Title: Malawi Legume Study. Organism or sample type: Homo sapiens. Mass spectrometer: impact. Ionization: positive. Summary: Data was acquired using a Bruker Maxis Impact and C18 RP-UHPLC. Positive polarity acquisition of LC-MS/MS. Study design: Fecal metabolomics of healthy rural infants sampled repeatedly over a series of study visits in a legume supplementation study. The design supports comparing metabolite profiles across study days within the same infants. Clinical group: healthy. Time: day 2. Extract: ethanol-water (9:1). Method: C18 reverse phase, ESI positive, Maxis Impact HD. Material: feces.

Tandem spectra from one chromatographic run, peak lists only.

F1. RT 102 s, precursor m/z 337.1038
98.974;3.80,
130.064;26.93,
131.069;3.58,
146.888;3.13,
160.923;2.68,
171.157;3.91,
173.065;3.24,
173.093;4.92,
175.042;2.79,
176.934;2.79,
206.118;31.96,
207.115;2.91,
238.034;3.69,
238.999;3.69,
256.985;3.46,
259.849;2.79,
282.016;3.13,
297.050;2.79,
313.333;3.24,
319.252;3.80,
321.092;3.24,
337.104;100.00

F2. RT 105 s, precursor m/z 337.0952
100.077;86.12,
110.069;30.76,
130.065;67.66,
145.096;33.83,
149.018;32.31,
173.087;41.53,
191.086;38.46,
206.120;73.81,
207.124;93.85,
243.060;32.31,
271.153;35.38,
274.702;49.21,
279.940;36.91,
287.890;36.91,
296.042;32.31,
320.134;30.76,
322.696;32.31,
329.148;41.53,
330.922;30.76,
331.212;67.66,
332.190;30.76,
335.053;100.00

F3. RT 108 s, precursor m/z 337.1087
115.089;3.74,
118.088;3.59,
149.055;3.32,
173.081;3.46,
177.064;2.77,
181.046;2.91,
190.088;3.87,
202.052;3.04,
205.122;3.18,
206.120;36.23,
211.019;3.04,
219.025;4.84,
219.134;2.91,
228.134;3.04,
235.119;3.59,
245.119;3.18,
272.864;3.59,
313.199;3.32,
315.220;3.18,
319.193;2.77,
331.210;6.92,
337.104;100.00

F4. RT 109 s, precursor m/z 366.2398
100.077;7.03,
137.060;14.06,
161.143;5.27,
218.018;5.27,
236.130;27.25,
237.129;8.13,
247.138;4.83,
258.901;5.93,
266.047;6.59,
275.910;4.83,
283.162;7.47,
295.070;9.23,
305.863;4.83,
311.066;5.05,
312.972;7.91,
314.906;5.27,
339.221;11.65,
349.201;7.91,
355.083;5.27,
357.226;9.23,
359.665;7.25,
366.241;100.00

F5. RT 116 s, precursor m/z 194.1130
111.115;33.80,
115.991;35.21,
135.044;100.00,
136.051;73.20,
136.077;25.35,
143.049;59.13,
168.989;29.57,
172.050;28.16,
172.117;36.60,
174.038;32.40

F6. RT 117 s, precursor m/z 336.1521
90.050;41.97,
98.082;44.43,
118.085;34.56,
130.064;46.91,
145.050;35.80,
205.109;48.15,
206.121;86.43,
215.137;35.80,
219.129;37.04,
242.979;34.56,
271.901;33.34,
275.033;33.34,
276.970;58.03,
292.935;33.34,
295.971;37.04,
296.914;37.04,
311.048;48.15,
314.146;34.56,
319.198;100.00,
320.190;41.97,
331.217;39.49,
334.034;33.34

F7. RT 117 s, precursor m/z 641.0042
126.054;73.21,
186.074;65.86,
199.029;68.29,
204.097;78.07,
219.894;63.43,
246.101;61.00,
320.988;68.29,
332.297;80.50,
342.087;75.64,
355.961;65.86,
376.916;58.57,
408.714;73.21,
432.340;58.57,
447.070;68.29,
491.214;73.21,
509.095;70.78,
518.007;70.78,
519.483;65.86,
533.987;80.50,
546.860;68.29,
589.851;85.36,
602.024;100.00

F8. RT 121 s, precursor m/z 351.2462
86.097;3.72,
107.048;3.31,
118.085;3.86,
128.109;5.24,
140.997;4.14,
144.019;4.14,
148.098;3.86,
149.059;4.00,
150.066;3.72,
178.086;3.17,
184.184;3.45,
185.165;3.45,
196.919;3.72,
197.060;3.86,
202.195;4.55,
206.118;100.00,
207.124;4.97,
207.964;4.55,
281.003;3.86,
342.186;8.00,
349.259;3.59,
351.245;21.52

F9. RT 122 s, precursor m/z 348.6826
114.092;3.26,
128.101;2.53,
149.060;7.58,
170.092;2.53,
174.095;2.95,
179.110;2.95,
185.169;5.37,
201.127;3.37,
202.190;5.26,
206.081;2.53,
206.117;100.00,
207.121;11.05,
268.124;3.16,
274.089;3.68,
300.965;2.63,
304.117;2.63,
313.008;3.16,
316.066;2.63,
332.238;8.84,
339.162;2.95,
340.691;2.53,
344.823;2.84

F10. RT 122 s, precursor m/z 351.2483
107.049;7.30,
128.108;6.17,
149.060;8.69,
171.146;3.15,
185.154;3.65,
194.078;4.03,
194.965;3.02,
199.989;2.77,
206.118;100.00,
207.126;10.70,
219.070;3.65,
234.806;3.40,
262.120;2.89,
269.039;3.40,
269.074;2.89,
278.160;3.40,
326.953;2.89,
333.218;6.55,
335.160;4.03,
338.002;4.15,
339.670;3.02,
342.678;4.03

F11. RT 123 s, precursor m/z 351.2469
107.047;6.36,
128.104;10.22,
133.013;2.60,
149.060;8.96,
156.007;2.60,
165.053;2.60,
179.080;2.60,
202.192;3.18,
206.118;100.00,
207.122;17.93,
209.078;2.41,
230.112;2.80,
278.148;2.51,
325.400;3.18,
328.980;4.05,
332.241;3.37,
334.684;3.76,
338.000;2.99,
338.917;2.89,
340.174;2.70,
349.191;3.18,
351.247;70.11

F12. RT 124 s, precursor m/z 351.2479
107.047;6.91,
112.084;3.23,
128.108;5.94,
129.110;2.40,
149.056;4.36,
157.132;4.13,
163.109;2.93,
166.006;2.63,
178.939;2.25,
185.160;3.16,
206.118;100.00,
207.119;21.94,
228.129;2.55,
231.109;2.25,
243.096;2.85,
289.682;2.55,
319.995;2.71,
320.076;2.48,
333.227;3.46,
348.744;3.08,
349.231;2.48,
351.247;71.69

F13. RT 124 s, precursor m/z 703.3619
155.079;8.94,
204.089;14.58,
238.065;9.60,
287.089;8.61,
294.115;9.60,
343.158;14.23,
357.015;10.60,
387.230;16.55,
416.907;13.90,
441.173;8.94,
452.264;8.94,
468.857;9.27,
473.566;9.94,
483.020;9.27,
546.728;13.57,
565.667;10.60,
569.319;9.27,
614.336;10.93,
644.013;100.00,
644.082;12.59,
645.017;18.87,
703.370;40.06

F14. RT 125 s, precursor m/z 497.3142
98.097;7.56,
129.095;4.41,
167.079;8.34,
246.024;4.88,
263.118;4.57,
304.178;4.41,
320.181;4.88,
334.873;4.88,
339.055;7.09,
351.280;5.04,
360.230;7.09,
361.234;6.30,
362.246;5.51,
377.254;9.92,
386.721;4.72,
435.112;4.72,
474.201;5.36,
477.176;5.04,
494.751;5.04,
495.231;6.14,
495.743;4.72,
497.312;100.00

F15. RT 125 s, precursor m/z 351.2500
101.082;3.74,
107.049;2.95,
120.081;3.40,
128.109;11.00,
185.166;3.29,
190.045;3.06,
202.193;4.65,
205.135;4.65,
206.118;100.00,
207.119;18.36,
212.910;3.17,
227.170;2.95,
231.117;3.74,
241.983;2.95,
255.147;2.95,
269.211;3.85,
303.194;4.20,
322.155;3.40,
339.223;4.08,
348.698;3.29,
349.243;4.76,
351.247;41.71

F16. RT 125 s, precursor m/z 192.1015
98.954;6.74,
105.961;4.92,
108.081;6.48,
134.063;10.62,
135.043;17.36,
139.983;7.25,
151.982;5.44,
164.988;4.92,
174.991;5.18,
182.075;11.91,
192.103;100.00

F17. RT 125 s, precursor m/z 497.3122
140.075;5.06,
147.043;5.92,
155.121;4.91,
157.096;4.34,
187.107;5.92,
198.085;7.37,
204.120;4.34,
212.179;5.06,
235.083;6.50,
256.113;4.91,
284.162;4.62,
303.165;4.34,
334.210;6.36,
348.231;5.06,
350.271;4.19,
351.279;7.08,
363.259;4.48,
377.263;9.54,
383.189;6.21,
386.650;4.77,
466.680;5.06,
497.316;100.00

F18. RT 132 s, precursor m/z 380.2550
100.078;18.24,
114.053;8.47,
137.063;8.47,
151.037;8.14,
156.010;11.08,
160.077;8.80,
170.083;8.80,
172.109;9.12,
181.963;8.47,
199.084;8.80,
223.032;8.80,
235.144;14.66,
236.134;56.69,
240.055;8.47,
258.122;11.40,
261.142;8.80,
278.120;11.40,
280.135;9.12,
328.848;10.42,
336.266;9.12,
352.204;11.08,
380.258;100.00

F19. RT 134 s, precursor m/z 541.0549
108.046;3.06,
130.087;2.96,
156.010;29.93,
156.998;2.49,
178.972;2.49,
183.149;2.49,
184.073;2.77,
246.095;2.68,
250.004;2.49,
271.032;100.00,
272.034;14.15,
273.025;11.95,
334.969;2.58,
374.452;3.63,
407.178;4.11,
432.977;2.87,
450.227;2.68,
470.738;2.58,
481.696;2.68,
509.074;3.16,
530.571;2.77,
539.202;2.87

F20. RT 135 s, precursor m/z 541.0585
108.042;4.32,
129.101;4.48,
156.015;45.12,
157.020;6.24,
169.068;5.12,
186.014;7.52,
186.079;6.56,
191.130;5.92,
233.100;5.60,
269.100;5.28,
271.032;100.00,
272.027;9.76,
273.029;15.52,
344.994;6.40,
353.074;8.00,
357.222;5.76,
363.011;7.36,
372.459;5.12,
372.996;4.48,
434.933;5.28,
443.435;5.60,
459.923;4.96

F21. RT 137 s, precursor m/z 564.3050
133.060;16.83,
136.075;73.39,
186.081;13.81,
187.106;100.00,
187.144;86.87,
188.111;33.33,
215.138;46.46,
224.078;11.45,
233.123;12.79,
239.931;12.46,
286.181;10.77,
307.087;11.11,
350.171;81.49,
355.096;11.45,
370.122;14.48,
378.209;13.46,
392.110;11.79,
429.161;15.15,
430.893;12.79,
499.581;12.79,
544.153;11.79,
564.306;33.33

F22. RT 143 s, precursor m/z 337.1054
86.095;4.37,
103.056;4.55,
121.040;5.83,
143.121;4.19,
155.048;4.37,
170.014;6.38,
171.117;12.76,
192.035;4.19,
204.093;4.37,
206.025;5.65,
223.015;5.28,
230.033;4.37,
235.113;4.74,
239.110;4.19,
244.994;5.10,
246.078;6.19,
256.881;6.19,
260.096;5.28,
265.145;5.47,
286.101;7.47,
297.063;4.92,
337.106;100.00

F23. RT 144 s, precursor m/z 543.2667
130.121;8.44,
148.073;8.44,
159.111;6.40,
177.058;8.70,
195.093;9.72,
237.142;8.44,
244.144;8.18,
279.134;100.00,
280.143;22.25,
287.134;9.72,
303.063;7.67,
319.149;8.70,
339.222;7.67,
359.858;8.95,
360.244;6.90,
439.154;6.65,
459.200;6.90,
460.656;8.70,
474.240;7.16,
483.198;7.67,
525.274;7.93,
543.274;13.81

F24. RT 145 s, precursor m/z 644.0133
90.980;10.30,
139.038;7.04,
229.957;7.54,
241.032;8.54,
288.154;6.53,
302.954;9.05,
306.057;8.80,
336.027;8.80,
435.185;9.30,
455.469;7.79,
458.662;6.78,
459.098;7.04,
501.083;7.04,
505.109;7.04,
516.262;7.04,
522.009;6.78,
530.563;6.78,
558.281;6.53,
561.703;7.29,
585.098;7.54,
595.236;7.04,
644.013;100.00

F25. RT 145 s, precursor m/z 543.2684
110.077;10.89,
123.062;12.87,
195.089;13.20,
244.133;10.23,
279.135;100.00,
280.087;10.56,
280.142;46.53,
291.959;15.52,
351.209;10.23,
377.007;10.89,
378.149;10.23,
390.765;11.88,
399.024;10.56,
422.374;11.88,
434.029;12.21,
449.220;11.88,
449.534;20.46,
481.129;16.50,
482.674;10.23,
500.880;11.55,
535.751;10.56,
543.267;14.86

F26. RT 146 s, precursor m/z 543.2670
82.069;6.81,
127.088;10.21,
195.086;9.16,
197.159;7.33,
213.977;7.33,
233.088;7.33,
260.005;7.59,
279.137;100.00,
280.142;19.37,
303.147;8.12,
306.105;8.37,
341.009;9.69,
368.664;9.42,
405.217;9.69,
413.689;7.86,
425.072;8.64,
439.155;10.99,
452.701;8.90,
484.539;7.07,
508.135;7.86,
512.212;7.59,
535.755;8.64

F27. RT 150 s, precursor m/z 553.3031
100.075;12.08,
121.104;6.67,
156.079;6.04,
171.152;14.38,
203.193;6.25,
219.157;7.09,
270.078;7.09,
294.001;7.50,
295.172;6.25,
315.938;6.46,
342.114;7.50,
358.986;7.29,
373.036;7.09,
397.102;9.58,
402.664;7.09,
420.156;6.25,
420.237;6.67,
473.072;7.29,
484.003;6.04,
502.872;6.25,
536.256;8.12,
553.303;100.00

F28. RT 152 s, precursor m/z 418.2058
123.044;60.63,
124.047;4.02,
132.886;2.42,
137.059;3.38,
165.055;14.66,
166.060;6.06,
235.141;4.08,
236.128;100.00,
237.131;13.32,
238.134;6.12,
253.154;91.44,
254.159;16.84,
272.989;2.04,
311.176;2.17,
345.690;2.04,
390.206;2.04,
410.691;2.04,
418.208;41.89

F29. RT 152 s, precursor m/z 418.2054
89.110;3.96,
123.044;49.65,
124.005;2.08,
124.047;8.68,
137.059;4.97,
165.027;2.45,
165.054;26.73,
166.054;2.70,
187.069;2.14,
232.174;2.08,
235.144;6.73,
236.129;100.00,
237.089;2.14,
237.133;26.62,
238.137;2.89,
242.189;2.58,
253.113;3.52,
253.154;84.09,
254.158;20.51,
255.160;2.33,
376.998;2.08,
418.205;55.90

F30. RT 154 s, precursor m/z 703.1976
132.044;11.00,
162.054;100.00,
190.051;57.81,
204.073;8.44,
208.059;37.08,
261.074;8.95,
297.037;8.18,
301.971;9.72,
315.019;8.70,
317.087;8.70,
352.103;16.88,
487.770;8.44,
506.448;8.70,
541.160;8.44,
549.072;8.44,
563.506;8.70,
595.683;9.21,
602.013;9.21,
644.011;38.62,
664.747;8.95,
667.173;23.28,
703.189;29.15

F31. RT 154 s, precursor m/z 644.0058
119.096;9.85,
195.066;7.32,
197.130;8.59,
213.123;10.35,
221.984;8.08,
254.930;8.33,
277.936;7.57,
298.124;7.32,
359.782;7.57,
381.990;8.84,
385.937;7.83,
386.210;8.33,
429.704;10.35,
461.150;7.32,
465.335;7.32,
494.428;7.57,
535.072;7.83,
536.146;7.57,
602.027;10.61,
641.013;8.08,
641.219;11.87,
644.012;100.00

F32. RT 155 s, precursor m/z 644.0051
232.121;6.33,
293.062;7.64,
298.115;7.86,
335.701;6.77,
336.805;6.77,
380.266;8.73,
388.842;7.64,
400.916;8.08,
433.391;6.77,
459.058;6.99,
462.534;6.55,
470.899;6.33,
494.436;6.55,
495.902;8.73,
498.062;6.33,
507.149;6.99,
538.083;6.99,
539.995;9.61,
540.597;6.99,
641.003;13.98,
641.319;7.64,
644.010;100.00

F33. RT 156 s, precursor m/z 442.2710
94.065;5.66,
164.996;4.56,
205.134;10.03,
206.116;30.10,
207.123;13.68,
220.132;8.58,
260.179;5.11,
268.963;4.93,
276.204;10.03,
277.193;8.03,
294.209;6.02,
338.414;7.85,
348.118;6.20,
350.918;7.30,
350.942;5.84,
357.183;9.85,
404.351;6.02,
405.010;6.57,
409.123;6.20,
440.670;6.02,
440.740;5.47,
442.267;100.00

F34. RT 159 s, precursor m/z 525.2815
136.076;14.77,
184.074;11.08,
215.136;13.07,
226.112;9.09,
228.093;8.81,
229.122;9.94,
236.040;8.81,
315.040;10.23,
318.127;8.52,
338.997;11.36,
343.098;8.81,
391.959;11.36,
394.101;10.23,
403.843;8.81,
424.178;14.21,
439.269;8.24,
454.947;9.09,
473.662;8.52,
518.268;8.52,
521.932;11.36,
523.266;10.23,
525.289;100.00

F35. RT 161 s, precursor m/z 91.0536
88.005;10.00,
88.992;5.31,
91.053;100.00

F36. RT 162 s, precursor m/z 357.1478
136.075;7.45,
136.988;7.45,
169.035;9.17,
191.137;7.74,
201.028;8.02,
212.772;7.74,
229.042;17.19,
230.140;7.74,
238.949;9.17,
244.086;7.74,
271.086;8.59,
283.069;8.59,
289.110;8.59,
307.180;9.17,
315.066;12.04,
323.041;8.02,
328.943;11.75,
329.052;13.76,
329.078;21.48,
333.034;9.45,
344.018;7.74,
357.144;100.00

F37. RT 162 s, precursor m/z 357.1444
91.057;6.01,
99.990;8.54,
127.099;12.01,
129.104;6.23,
135.015;6.70,
135.077;7.62,
147.059;5.54,
175.036;7.86,
177.013;6.93,
211.126;5.77,
215.083;6.46,
229.038;12.01,
235.014;10.16,
239.016;5.77,
243.927;7.62,
254.110;7.39,
263.035;6.23,
287.972;6.01,
329.061;7.39,
339.134;7.16,
347.016;6.01,
357.147;100.00

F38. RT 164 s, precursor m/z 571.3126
136.071;11.49,
206.117;84.77,
207.125;28.27,
223.113;10.56,
223.141;10.25,
236.159;11.49,
275.012;10.56,
294.216;53.42,
342.214;12.11,
360.225;10.25,
404.004;13.66,
405.248;20.19,
406.235;17.70,
425.248;12.73,
430.451;10.25,
440.194;10.87,
442.266;15.53,
488.361;13.05,
524.574;10.25,
529.174;10.56,
569.311;31.98,
571.311;100.00

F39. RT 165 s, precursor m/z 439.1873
86.094;3.71,
182.181;3.18,
201.056;39.79,
202.061;3.64,
205.075;3.11,
235.076;4.93,
237.091;4.24,
246.057;4.62,
256.061;23.43,
257.058;7.43,
263.066;5.99,
291.065;4.70,
296.105;3.87,
297.110;5.54,
298.082;3.87,
298.108;9.78,
323.094;20.24,
409.102;3.64,
422.163;7.81,
423.167;4.93,
437.210;3.79,
439.189;100.00

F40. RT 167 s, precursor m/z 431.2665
112.056;2.34,
120.076;2.90,
143.124;4.11,
150.043;2.97,
180.103;8.78,
193.102;5.88,
195.113;4.39,
207.051;2.41,
221.127;3.75,
224.001;3.19,
228.099;2.41,
229.144;3.19,
248.155;6.59,
249.180;2.55,
305.122;2.90,
307.190;31.08,
308.196;6.16,
357.916;2.41,
372.254;2.48,
417.697;2.62,
429.143;3.33,
431.266;100.00

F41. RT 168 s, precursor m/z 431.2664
114.093;3.01,
166.087;3.25,
180.103;12.74,
193.098;2.95,
195.117;4.51,
204.166;3.73,
207.108;3.19,
208.117;2.77,
219.116;3.43,
221.125;7.88,
231.168;2.83,
248.150;5.59,
261.176;3.25,
262.196;3.55,
274.127;2.83,
306.180;3.61,
307.192;39.01,
308.175;3.31,
397.157;3.13,
429.211;2.89,
429.249;4.81,
431.268;100.00

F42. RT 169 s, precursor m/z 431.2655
123.045;4.99,
136.070;3.23,
137.061;10.63,
177.138;3.08,
195.115;4.47,
207.114;5.06,
221.133;4.54,
234.163;3.59,
236.131;17.96,
237.141;5.35,
248.157;4.62,
250.145;20.09,
253.157;22.28,
254.158;3.96,
262.191;4.91,
267.171;11.80,
307.190;43.70,
367.107;3.81,
385.104;3.67,
421.977;3.74,
429.241;3.23,
431.267;100.00

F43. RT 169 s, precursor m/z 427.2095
139.059;8.18,
169.074;7.17,
171.094;7.02,
172.101;5.55,
193.105;5.70,
195.111;5.70,
230.102;6.87,
236.127;11.55,
245.094;8.33,
250.139;9.21,
258.135;8.18,
260.146;5.85,
267.170;7.02,
302.094;9.21,
303.133;100.00,
304.134;44.43,
305.126;11.25,
307.191;20.76,
324.092;6.14,
408.424;6.14,
416.958;6.73,
427.209;64.89

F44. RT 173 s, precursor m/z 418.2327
132.079;1.02,
166.087;1.52,
175.087;1.17,
193.097;8.11,
205.098;1.01,
207.115;2.82,
215.125;0.89,
257.125;1.40,
275.139;1.97,
276.146;1.27,
293.149;9.36,
294.157;42.90,
295.161;9.14,
296.162;1.68,
416.215;2.36,
418.234;100.00

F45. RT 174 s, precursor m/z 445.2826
86.095;13.24,
145.025;12.67,
166.082;14.09,
177.055;43.65,
178.087;9.01,
180.101;12.67,
194.103;18.59,
238.036;9.86,
256.051;9.01,
262.167;14.09,
267.168;23.10,
269.199;10.99,
276.215;13.81,
292.172;10.42,
311.145;10.42,
312.197;10.14,
320.328;10.42,
321.207;44.51,
391.893;10.14,
441.901;9.58,
443.193;11.27,
445.278;100.00

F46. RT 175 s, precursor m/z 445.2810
113.062;7.84,
163.125;11.76,
166.086;7.09,
180.100;13.06,
193.103;8.21,
194.118;6.16,
195.118;13.81,
206.034;7.09,
219.118;6.53,
247.086;6.16,
278.032;7.28,
303.185;10.08,
305.958;9.52,
319.179;6.34,
320.197;9.89,
321.205;25.00,
328.096;7.46,
329.077;7.65,
374.663;6.16,
443.180;6.90,
443.227;8.58,
445.279;100.00

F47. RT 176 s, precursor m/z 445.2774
122.105;11.11,
130.064;10.49,
160.110;10.19,
166.088;12.66,
178.089;15.12,
195.121;12.66,
208.121;13.27,
221.128;28.08,
235.150;9.88,
252.003;11.42,
262.161;13.89,
267.164;10.80,
270.016;9.57,
294.975;9.57,
321.206;39.21,
324.134;9.57,
329.059;24.38,
330.080;11.11,
356.712;10.19,
394.904;10.19,
443.279;16.05,
445.282;100.00

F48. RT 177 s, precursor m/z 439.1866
137.059;10.47,
151.990;6.73,
184.158;6.54,
201.056;24.87,
222.063;5.80,
225.962;6.17,
229.158;14.77,
231.048;5.80,
270.020;5.61,
280.076;8.04,
323.091;14.21,
325.100;8.22,
328.165;5.98,
364.664;5.80,
393.118;6.54,
401.104;8.97,
422.160;31.03,
423.162;11.03,
431.154;5.98,
437.189;5.98,
437.233;12.71,
439.188;100.00

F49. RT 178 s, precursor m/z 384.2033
83.088;5.66,
126.024;6.67,
139.008;6.46,
180.116;5.86,
187.096;10.30,
193.065;6.67,
201.116;8.28,
213.075;5.86,
215.127;7.48,
219.129;6.87,
244.113;6.06,
259.115;10.10,
260.096;19.40,
260.127;100.00,
261.122;6.46,
262.139;11.11,
297.158;6.46,
303.125;6.06,
331.217;16.37,
347.228;6.06,
355.904;6.46,
384.205;84.86

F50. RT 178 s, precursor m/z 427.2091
100.967;3.55,
134.004;2.78,
139.059;2.78,
140.066;3.78,
171.094;4.16,
179.044;2.70,
244.120;7.32,
252.140;2.78,
258.136;5.63,
277.090;3.16,
286.124;2.70,
287.102;5.01,
303.133;74.32,
304.137;23.36,
305.137;4.55,
331.063;3.01,
336.662;3.08,
341.230;2.78,
345.181;4.32,
356.070;3.08,
425.675;2.78,
427.209;100.00

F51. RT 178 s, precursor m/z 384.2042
114.097;5.07,
149.055;6.56,
159.116;6.85,
167.078;4.92,
171.080;6.41,
172.081;5.66,
184.085;6.41,
187.099;8.80,
201.113;12.07,
220.129;23.25,
237.163;25.78,
238.165;8.80,
243.236;5.36,
259.118;13.56,
260.004;5.07,
260.127;100.00,
261.134;24.89,
265.142;5.51,
290.064;4.77,
339.022;4.92,
339.162;5.81,
384.205;39.94

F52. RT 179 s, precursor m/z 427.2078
86.095;17.04,
139.059;7.87,
140.069;8.99,
160.135;29.22,
200.196;6.56,
212.909;5.99,
240.915;5.99,
244.084;7.31,
262.153;6.18,
277.087;6.74,
285.123;6.74,
302.149;9.17,
303.130;100.00,
304.136;29.59,
344.085;8.43,
349.058;7.49,
351.702;6.74,
355.196;5.99,
356.150;6.74,
375.030;5.99,
381.158;6.56,
427.208;84.47

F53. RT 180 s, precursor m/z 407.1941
79.054;6.60,
120.080;3.99,
123.093;4.14,
181.037;3.83,
184.122;5.22,
239.049;3.99,
243.035;6.29,
275.068;5.37,
277.129;6.29,
302.733;6.60,
324.123;3.99,
331.115;3.99,
333.914;3.99,
337.217;5.52,
337.818;4.45,
341.229;4.14,
352.122;5.22,
376.150;3.99,
384.101;4.75,
387.119;4.60,
402.919;4.14,
407.196;100.00

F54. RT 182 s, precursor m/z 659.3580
171.122;9.42,
172.076;8.45,
175.074;10.63,
226.155;29.96,
229.153;30.20,
230.160;7.97,
268.133;12.56,
298.077;7.73,
304.010;7.97,
313.186;7.97,
328.167;7.97,
333.146;13.28,
376.233;8.70,
384.266;7.97,
387.651;8.45,
494.301;8.22,
505.164;9.66,
507.071;8.70,
650.350;12.08,
650.854;10.87,
657.372;9.66,
659.361;100.00

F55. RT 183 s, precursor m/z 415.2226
120.084;4.61,
137.061;26.83,
139.066;4.25,
147.085;5.22,
179.074;12.38,
193.099;9.22,
194.076;4.25,
205.945;4.61,
220.133;51.46,
221.136;6.79,
236.298;4.25,
237.159;34.11,
238.159;8.37,
250.145;34.11,
267.172;23.79,
268.170;6.19,
293.150;13.95,
294.159;33.98,
342.067;5.10,
395.171;4.49,
397.214;4.37,
415.226;100.00

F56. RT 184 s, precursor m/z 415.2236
137.059;41.31,
175.086;9.81,
180.100;7.77,
188.045;7.16,
189.136;6.75,
193.098;20.25,
220.133;39.06,
221.141;18.81,
237.160;24.74,
250.147;22.08,
262.117;7.36,
267.177;12.27,
268.186;8.80,
285.080;10.43,
293.149;29.25,
294.159;56.45,
296.172;7.57,
329.013;7.36,
380.178;7.16,
395.439;8.80,
413.269;10.22,
415.227;100.00

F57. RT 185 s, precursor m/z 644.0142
126.055;58.92,
175.062;55.34,
248.144;57.15,
291.100;58.92,
329.092;58.92,
369.064;55.34,
378.199;53.57,
404.031;100.00,
418.819;69.64,
436.877;62.49,
457.373;74.98,
459.162;71.41,
482.038;57.15,
482.959;60.72,
491.038;55.34,
516.222;58.92,
532.068;58.92,
535.017;60.72,
543.803;58.92,
597.327;87.51,
602.817;62.49,
641.415;67.83

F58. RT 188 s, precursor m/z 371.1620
107.044;4.92,
131.019;6.50,
149.136;6.50,
155.955;5.45,
175.108;5.27,
246.144;5.45,
256.042;7.03,
270.067;5.27,
272.072;6.50,
279.132;4.75,
297.007;6.15,
297.990;7.38,
308.997;6.50,
319.165;5.62,
327.970;4.75,
339.678;4.75,
339.940;7.03,
348.761;4.92,
349.390;6.85,
366.035;5.10,
367.032;6.33,
371.164;100.00

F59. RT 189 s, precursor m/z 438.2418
120.081;3.30,
130.060;2.98,
136.009;2.51,
147.088;3.38,
166.085;7.46,
180.104;3.06,
205.098;3.46,
207.114;55.76,
208.119;7.23,
228.065;2.59,
271.863;2.67,
309.251;2.98,
313.151;8.17,
314.163;62.99,
315.167;10.45,
316.144;2.75,
338.217;3.38,
378.092;8.01,
379.099;2.75,
382.122;3.22,
420.145;3.85,
438.238;100.00

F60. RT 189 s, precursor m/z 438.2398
132.081;3.08,
147.090;3.74,
161.108;6.02,
166.077;3.88,
178.089;4.01,
179.094;3.48,
180.101;7.82,
207.113;64.36,
208.116;5.69,
293.082;2.88,
313.157;7.42,
314.161;45.14,
315.161;7.36,
316.177;3.68,
351.077;2.67,
367.081;2.61,
378.096;13.71,
379.107;2.74,
408.065;3.01,
420.144;8.90,
436.227;3.08,
438.240;100.00
